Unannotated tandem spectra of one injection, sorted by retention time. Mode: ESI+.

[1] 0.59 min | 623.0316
623.0302   69 | 558.0157   29 | 540.0046   100 | 477.9893   42 | 475.9925   20 |
455.9866   17 | 413.9779   13 | 393.9720   24 | 331.9543   17 | 289.9474   15

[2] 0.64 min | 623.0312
623.0306   82 | 558.0163   31 | 540.0040   100 | 477.9883   37 | 475.9923   26 |
455.9843   19 | 413.9768   17 | 393.9716   21 | 351.9637   12 | 331.9540   15

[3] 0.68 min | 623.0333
623.0309   91 | 558.0147   28 | 540.0044   100 | 477.9864   39 | 475.9921   27 |
455.9832   18 | 415.9732   14 | 413.9770   18 | 393.9703   23 | 331.9543   16

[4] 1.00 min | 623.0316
623.0297   85 | 558.0140   28 | 540.0031   100 | 477.9883   40 | 475.9933   30 |
455.9869   20 | 413.9750   17 | 393.9698   19 | 331.9542   14 | 289.9480   18

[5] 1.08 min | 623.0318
623.0305   91 | 558.0170   33 | 540.0042   100 | 477.9897   39 | 475.9946   21 |
455.9849   20 | 415.9720   22 | 413.9771   20 | 393.9702   25 | 331.9558   17

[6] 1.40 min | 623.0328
623.0303   81 | 558.0143   37 | 540.0055   100 | 477.9892   39 | 475.9907   22 |
455.9862   20 | 413.9792   17 | 393.9680   31 | 331.9549   18 | 289.9466   16

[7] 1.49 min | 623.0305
623.0306   93 | 558.0157   37 | 540.0057   100 | 477.9884   40 | 475.9933   24 |
455.9906   24 | 415.9709   16 | 393.9697   28 | 331.9568   21 | 289.9462   17

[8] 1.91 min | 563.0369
364.9973   2 | 345.0054   6 | 326.9789   3 | 311.0160   4 | 308.9792   3 |
295.0106   13 | 294.0191   16 | 293.0160   100 | 271.0334   3 | 156.0116   3

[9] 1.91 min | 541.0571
273.0279   8 | 272.0366   10 | 271.0326   100 | 158.0110   2 | 157.0156   3 |
156.0124   58 | 116.0275   6 | 108.0439   21 | 92.0478   7

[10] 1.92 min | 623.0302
623.0317   89 | 558.0173   40 | 540.0063   100 | 477.9894   49 | 475.9959   21 |
455.9881   22 | 413.9769   21 | 393.9729   21 | 331.9561   15 | 289.9458   13

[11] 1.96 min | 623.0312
623.0322   81 | 558.0174   32 | 540.0064   100 | 477.9883   37 | 475.9945   20 |
455.9856   14 | 413.9789   14 | 393.9725   24 | 331.9554   16 | 269.9403   16

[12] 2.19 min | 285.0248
219.0457   2 | 156.0127   20 | 132.0145   4 | 130.0179   12 | 110.0615   3 |
109.0472   5 | 108.0452   100 | 93.0525   4 | 92.0492   58

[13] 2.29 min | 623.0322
623.0302   75 | 558.0138   39 | 540.0042   100 | 477.9874   34 | 475.9916   23 |
455.9842   18 | 413.9763   16 | 393.9702   23 | 331.9525   14 | 289.9457   14

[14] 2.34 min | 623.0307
623.0318   93 | 558.0165   35 | 540.0045   100 | 477.9907   38 | 475.9924   24 |
455.9860   17 | 415.9725   20 | 413.9782   19 | 393.9706   25 | 331.9556   18

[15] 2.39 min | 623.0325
623.0323   87 | 558.0156   37 | 541.0055   16 | 540.0045   100 | 477.9882   39 |
475.9926   25 | 455.9854   19 | 413.9763   18 | 393.9705   25 | 331.9569   15

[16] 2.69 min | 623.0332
623.0319   100 | 558.0152   29 | 540.0044   96 | 477.9879   37 | 475.9953   19 |
455.9899   19 | 415.9724   14 | 413.9767   18 | 393.9714   24 | 331.9540   19

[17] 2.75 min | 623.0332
623.0289   79 | 558.0166   32 | 540.0062   100 | 477.9878   39 | 475.9942   23 |
455.9902   18 | 413.9753   15 | 393.9724   25 | 351.9614   11 | 331.9553   13

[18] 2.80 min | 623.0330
623.0322   87 | 558.0167   35 | 541.0074   17 | 540.0063   100 | 477.9863   50 |
475.9948   35 | 455.9855   20 | 415.9738   17 | 393.9717   24 | 331.9555   22

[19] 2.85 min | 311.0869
311.0832   52 | 245.1051   29 | 230.0821   9 | 218.0244   12 | 173.0610   12 |
156.0789   100 | 156.0123   15 | 154.0625   14 | 108.0460   54 | 92.0499   27

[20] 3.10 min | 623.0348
623.0308   86 | 558.0161   31 | 540.0055   100 | 477.9882   41 | 475.9968   22 |
455.9861   22 | 413.9767   16 | 393.9732   21 | 331.9561   15 | 289.9477   14

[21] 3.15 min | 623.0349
623.0302   87 | 558.0160   37 | 540.0045   100 | 477.9880   33 | 475.9914   22 |
455.9857   19 | 415.9698   17 | 413.9765   20 | 393.9717   24 | 331.9578   17

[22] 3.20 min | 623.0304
623.0300   100 | 558.0179   25 | 540.0047   92 | 477.9886   40 | 475.9980   23 |
455.9873   15 | 413.9814   17 | 393.9706   25 | 331.9540   18 | 289.9459   15

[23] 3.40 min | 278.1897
233.1358   85 | 218.1126   89 | 205.1040   56 | 204.0954   31 | 203.0882   41 |
191.0888   100 | 179.0877   25 | 117.0720   39 | 105.0715   39 | 91.0544   28

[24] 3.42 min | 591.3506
279.1954   21 | 278.1925   100 | 234.1356   4 | 233.1339   18 | 205.1023   2 |
191.0860   3 | 155.0864   2 | 117.0692   3 | 105.0690   3

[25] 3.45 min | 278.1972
233.1345   100 | 218.1108   87 | 205.1031   54 | 204.0942   31 | 203.0871   39 |
191.0870   83 | 155.0859   23 | 117.0711   38 | 105.0697   40 | 91.0536   24

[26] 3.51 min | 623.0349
623.0300   76 | 558.0170   28 | 540.0054   100 | 477.9884   36 | 475.9957   18 |
455.9884   16 | 413.9758   22 | 393.9733   24 | 331.9548   15 | 289.9463   13

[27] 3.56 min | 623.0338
623.0315   75 | 558.0167   31 | 540.0059   100 | 477.9914   30 | 475.9934   25 |
455.9872   24 | 415.9715   14 | 413.9798   18 | 393.9709   26 | 331.9561   16

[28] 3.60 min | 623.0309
623.0310   100 | 558.0179   30 | 540.0065   93 | 477.9898   36 | 475.9929   25 |
455.9872   16 | 393.9708   26 | 351.9639   14 | 331.9544   20 | 289.9496   17

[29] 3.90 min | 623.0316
623.0313   97 | 558.0182   42 | 541.0057   16 | 540.0051   100 | 477.9885   45 |
475.9912   24 | 455.9904   20 | 413.9795   21 | 393.9718   24 | 331.9555   24

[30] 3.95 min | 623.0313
623.0306   64 | 558.0170   29 | 540.0051   100 | 477.9889   28 | 475.9907   15 |
455.9906   19 | 415.9710   12 | 413.9789   12 | 393.9723   19 | 331.9550   17

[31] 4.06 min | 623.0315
623.0306   73 | 558.0165   26 | 540.0051   100 | 477.9894   28 | 475.9929   22 |
455.9886   18 | 415.9755   14 | 393.9705   25 | 331.9554   16 | 289.9474   15

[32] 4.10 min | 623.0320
623.0312   100 | 558.0180   27 | 541.0058   17 | 540.0052   98 | 477.9885   39 |
475.9938   21 | 455.9890   15 | 413.9776   18 | 393.9722   18 | 331.9550   16

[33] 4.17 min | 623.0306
623.0321   86 | 558.0176   30 | 540.0055   100 | 477.9886   44 | 475.9947   18 |
455.9889   18 | 415.9733   15 | 393.9731   27 | 331.9540   19 | 269.9400   15

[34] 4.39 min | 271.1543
269.1025   100 | 268.0991   25 | 214.1157   6 | 213.1094   69 | 212.1091   23 |
186.1117   8 | 185.1157   67 | 184.1118   31 | 183.1037   11 | 157.0912   7

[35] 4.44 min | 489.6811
489.6774   16 | 344.1157   3 | 343.1216   8 | 342.1193   100 | 334.1166   6 |
333.1146   64 | 328.1039   20 | 319.0976   8 | 314.0879   6 | 268.0994   5

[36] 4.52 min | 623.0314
623.0300   100 | 558.0144   39 | 540.0062   92 | 477.9875   39 | 475.9925   21 |
455.9901   21 | 415.9710   17 | 413.9776   19 | 393.9725   27 | 269.9373   18

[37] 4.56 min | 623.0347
623.0317   83 | 558.0166   30 | 541.0082   16 | 540.0057   100 | 477.9896   45 |
475.9894   19 | 455.9865   20 | 393.9726   20 | 351.9609   20 | 331.9539   20

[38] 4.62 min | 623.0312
623.0299   86 | 558.0163   33 | 540.0062   100 | 477.9882   48 | 475.9885   24 |
455.9858   27 | 413.9756   23 | 393.9708   24 | 331.9560   26 | 289.9482   19

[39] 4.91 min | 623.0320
623.0323   82 | 558.0179   24 | 540.0049   100 | 477.9897   36 | 475.9923   21 |
455.9877   17 | 415.9700   14 | 413.9787   19 | 393.9713   25 | 331.9589   19

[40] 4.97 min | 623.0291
623.0334   84 | 558.0174   28 | 540.0055   100 | 477.9902   39 | 475.9933   32 |
455.9896   18 | 415.9721   14 | 413.9778   16 | 393.9705   21 | 331.9584   16

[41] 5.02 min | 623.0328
623.0301   74 | 558.0177   32 | 541.0121   17 | 540.0062   100 | 477.9871   40 |
475.9944   30 | 455.9878   19 | 413.9790   26 | 393.9707   20 | 331.9576   21

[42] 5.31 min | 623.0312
623.0307   78 | 558.0200   29 | 540.0053   100 | 477.9904   37 | 475.9945   17 |
455.9836   20 | 415.9706   16 | 413.9733   17 | 393.9720   18 | 331.9557   20

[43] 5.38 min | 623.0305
623.0289   75 | 558.0163   38 | 540.0060   100 | 477.9886   38 | 475.9915   20 |
455.9870   23 | 415.9704   15 | 393.9719   30 | 331.9551   17 | 287.9501   15

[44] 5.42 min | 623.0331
623.0312   81 | 558.0186   25 | 541.0079   13 | 540.0043   100 | 477.9882   33 |
475.9905   16 | 415.9714   15 | 413.9779   20 | 393.9695   28 | 289.9465   17

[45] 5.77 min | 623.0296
623.0302   76 | 558.0163   30 | 540.0051   100 | 477.9890   34 | 475.9942   20 |
455.9880   22 | 413.9796   17 | 393.9702   31 | 331.9563   21 | 289.9458   13

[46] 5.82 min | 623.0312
623.0305   88 | 558.0178   24 | 540.0043   100 | 477.9890   33 | 475.9922   21 |
455.9885   21 | 415.9722   16 | 413.9766   17 | 393.9732   19 | 331.9551   20

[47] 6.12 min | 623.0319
623.0305   99 | 558.0170   35 | 540.0064   100 | 477.9890   53 | 475.9940   27 |
455.9855   19 | 415.9720   14 | 393.9716   22 | 289.9451   15 | 269.9400   15

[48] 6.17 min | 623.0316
623.0334   69 | 558.0211   26 | 540.0040   100 | 477.9881   30 | 475.9936   26 |
455.9877   14 | 415.9753   15 | 393.9719   28 | 331.9560   20 | 269.9356   17

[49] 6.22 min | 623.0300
623.0312   80 | 558.0157   34 | 540.0070   100 | 477.9916   48 | 475.9933   23 |
455.9886   27 | 415.9721   24 | 393.9721   23 | 331.9563   17 | 289.9456   23

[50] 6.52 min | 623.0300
623.0317   91 | 558.0175   24 | 540.0049   100 | 477.9886   32 | 475.9994   18 |
455.9894   17 | 415.9727   14 | 393.9698   22 | 331.9578   20 | 269.9435   13

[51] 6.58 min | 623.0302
623.0307   79 | 558.0184   30 | 541.0101   14 | 540.0073   100 | 477.9879   37 |
475.9935   19 | 455.9900   19 | 393.9720   21 | 331.9565   16 | 289.9462   17

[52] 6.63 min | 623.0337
623.0317   100 | 558.0141   35 | 540.0079   95 | 477.9884   45 | 475.9950   23 |
455.9851   22 | 415.9695   16 | 393.9717   23 | 331.9548   22 | 287.9502   14

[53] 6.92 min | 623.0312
623.0318   84 | 558.0151   37 | 541.0106   19 | 540.0060   100 | 477.9881   46 |
475.9897   21 | 455.9853   24 | 413.9809   19 | 393.9691   24 | 331.9553   20

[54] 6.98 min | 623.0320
623.0315   96 | 558.0154   36 | 540.0067   100 | 477.9911   30 | 475.9927   23 |
455.9848   24 | 415.9680   21 | 393.9717   26 | 331.9575   20 | 289.9465   14

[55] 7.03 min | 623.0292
623.0317   92 | 558.0159   31 | 540.0058   100 | 477.9892   41 | 475.9998   24 |
455.9878   20 | 415.9689   16 | 413.9761   21 | 393.9733   32 | 289.9495   20

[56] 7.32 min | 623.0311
623.0301   73 | 558.0148   31 | 540.0054   100 | 477.9884   36 | 475.9965   19 |
455.9913   12 | 413.9797   14 | 393.9748   27 | 331.9566   18 | 289.9508   14

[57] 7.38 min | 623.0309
623.0316   70 | 558.0145   32 | 540.0042   100 | 477.9875   40 | 475.9927   23 |
455.9870   25 | 415.9725   13 | 413.9792   19 | 393.9720   33 | 331.9543   15

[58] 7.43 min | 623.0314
623.0304   83 | 558.0166   36 | 540.0056   100 | 477.9875   30 | 475.9914   23 |
455.9847   24 | 415.9687   14 | 413.9745   15 | 393.9715   28 | 331.9549   22

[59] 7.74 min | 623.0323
623.0336   71 | 558.0169   27 | 540.0060   100 | 477.9898   32 | 475.9913   17 |
455.9859   15 | 413.9759   18 | 393.9735   29 | 331.9549   15 | 289.9440   13

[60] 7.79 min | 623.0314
623.0318   64 | 558.0141   28 | 540.0037   100 | 477.9899   32 | 475.9959   25 |
455.9910   21 | 415.9724   16 | 393.9712   21 | 331.9579   15 | 289.9450   14

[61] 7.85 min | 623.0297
623.0313   100 | 558.0157   37 | 541.0096   18 | 540.0065   85 | 477.9889   39 |
475.9924   20 | 455.9850   21 | 413.9805   19 | 393.9738   18 | 269.9395   17

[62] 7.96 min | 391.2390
316.1371   4 | 283.1591   6 | 253.1422   9 | 209.1201   5 | 208.1053   8 |
207.1040   18 | 191.1133   5 | 178.0931   11 | 177.0900   100 | 149.0256   4

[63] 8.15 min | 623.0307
623.0286   90 | 558.0198   21 | 540.0044   100 | 477.9904   28 | 475.9992   14 |
455.9895   21 | 415.9695   15 | 395.9661   13 | 393.9731   30 | 331.9546   16

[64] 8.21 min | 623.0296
623.0302   70 | 558.0183   22 | 540.0051   100 | 477.9872   37 | 475.9946   21 |
455.9858   16 | 415.9701   19 | 393.9704   18 | 351.9606   17 | 289.9463   23

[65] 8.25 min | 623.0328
623.0322   97 | 558.0147   31 | 540.0058   100 | 477.9864   41 | 475.9955   32 |
455.9894   17 | 415.9716   20 | 413.9766   21 | 393.9696   27 | 331.9567   17

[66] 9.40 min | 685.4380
685.4349   100 | 683.5425   1 | 681.5541   1 | 552.3134   1 | 414.2130   1

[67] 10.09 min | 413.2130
413.2167   100 | 411.2436   11 | 381.1861   9 | 177.0943   6 | 130.1584   5

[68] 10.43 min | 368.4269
368.4229   100 | 333.9156   8 | 331.9205   8 | 328.9422   5 | 324.3239   24 |
321.9182   8 | 285.8920   8 | 265.1196   6

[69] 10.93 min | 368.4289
368.4234   100 | 337.1579   4 | 324.3191   16 | 293.1763   7 | 285.9041   12 |
270.1265   7

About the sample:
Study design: Soil samples, solvent and system blanks, and retention time standard mixes supporting a 3D LC-MS imaging study of tomato and pepper plants. The runs are support data with no treatment comparison.
Material: retention time standard mix
Run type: standard
Dataset: 3D Nightshades Soils, Blanks, Standards
